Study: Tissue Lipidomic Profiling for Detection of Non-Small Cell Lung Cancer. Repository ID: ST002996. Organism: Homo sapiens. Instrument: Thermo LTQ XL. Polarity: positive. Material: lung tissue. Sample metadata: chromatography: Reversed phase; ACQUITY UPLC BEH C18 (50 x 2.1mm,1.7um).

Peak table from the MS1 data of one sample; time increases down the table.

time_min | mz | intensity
4.75 | 716.5661 | 1.0e6
4.75 | 226.1200 | 5.5e5
4.79 | 883.5318 | 7.6e6
4.79 | 762.5020 | 3.4e6
4.79 | 758.4955 | 1.7e6
4.79 | 706.5542 | 1.6e6
4.79 | 845.6730 | 1.6e6
4.79 | 176.1278 | 1.2e6
4.79 | 705.4608 | 9.8e5
4.79 | 100.0600 | 7.7e5
4.79 | 518.4931 | 7.2e5
4.79 | 314.2685 | 5.3e5
4.82 | 779.5193 | 1.6e6
4.82 | 122.1258 | 1.3e6
4.82 | 862.6226 | 1.2e6
4.82 | 1086.6495 | 6.2e5
4.82 | 100.1721 | 5.0e5
4.82 | 176.3787 | 5.0e5
4.84 | 840.5901 | 5.0e6
4.84 | 682.5612 | 1.7e6
4.84 | 746.5324 | 6.5e5
4.88 | 765.5473 | 4.5e6
4.88 | 103.1121 | 3.8e6
4.88 | 584.5609 | 3.7e6
4.88 | 828.6078 | 3.0e6
4.88 | 657.2348 | 1.2e6
4.88 | 696.5396 | 6.2e5
4.90 | 737.5788 | 1.8e6
4.90 | 720.5727 | 1.5e6
4.90 | 784.5085 | 1.4e6
4.90 | 821.6072 | 1.4e6
4.90 | 717.5524 | 1.3e6
4.90 | 723.5120 | 1.2e6
4.90 | 158.1175 | 1.0e6
4.90 | 601.5179 | 8.5e5
4.91 | 523.4717 | 5.4e6
4.91 | 520.5086 | 2.8e6
4.91 | 700.5709 | 2.7e6
4.91 | 800.5263 | 1.8e6
4.91 | 783.5022 | 1.4e6
4.91 | 1135.7081 | 1.1e6
4.91 | 274.0917 | 9.0e5
4.91 | 709.6448 | 7.9e5
4.91 | 811.5259 | 7.9e5
4.91 | 664.4572 | 6.5e5
4.91 | 633.5089 | 4.8e5
4.93 | 768.4935 | 2.0e6
4.93 | 681.4722 | 1.9e6
4.93 | 591.4984 | 1.3e6
4.93 | 850.2500 | 1.0e6
4.93 | 830.6769 | 7.9e5
4.93 | 136.0869 | 7.9e5
4.93 | 284.3310 | 5.3e5
4.93 | 170.1173 | 5.0e5
4.95 | 540.4983 | 3.6e6
4.95 | 102.1281 | 2.3e6
4.95 | 116.1435 | 8.2e5
4.97 | 102.0917 | 4.3e6
4.97 | 146.1650 | 3.5e6
4.97 | 372.2605 | 9.4e5
5.01 | 727.5736 | 7.6e6
5.01 | 182.6317 | 2.9e6
5.01 | 854.5676 | 2.4e6
5.01 | 762.5702 | 2.3e6
5.01 | 381.0790 | 2.2e6
5.01 | 175.1188 | 2.1e6
5.01 | 526.5192 | 1.8e6
5.01 | 731.0683 | 1.6e6
5.04 | 788.5878 | 7.8e6
5.04 | 743.5400 | 7.6e6
5.04 | 769.4985 | 7.5e6
5.04 | 406.3289 | 6.2e6
5.04 | 814.6046 | 5.5e6
5.04 | 812.5410 | 5.5e6
5.04 | 730.4696 | 5.4e6
5.04 | 803.5986 | 4.5e6
5.04 | 144.1018 | 3.9e6
5.04 | 118.0864 | 3.9e6
5.04 | 864.6217 | 3.7e6
5.04 | 794.5026 | 2.9e6
5.04 | 834.5261 | 2.6e6
5.04 | 156.0767 | 2.5e6
5.04 | 817.4982 | 2.4e6
5.04 | 148.0602 | 2.2e6
5.04 | 764.5170 | 2.2e6
5.04 | 104.0709 | 2.1e6
5.04 | 817.5767 | 2.0e6
5.04 | 730.4509 | 2.0e6
5.04 | 700.4883 | 1.8e6
5.04 | 502.2928 | 1.6e6
5.04 | 651.5669 | 1.5e6
5.04 | 686.4734 | 1.5e6
5.04 | 369.4284 | 1.5e6
5.04 | 729.9913 | 1.2e6
5.04 | 130.0498 | 1.2e6
5.04 | 189.3864 | 1.1e6
5.04 | 182.8826 | 1.1e6
5.04 | 201.8899 | 8.5e5
5.08 | 746.5085 | 6.7e6
5.08 | 662.4750 | 6.2e6
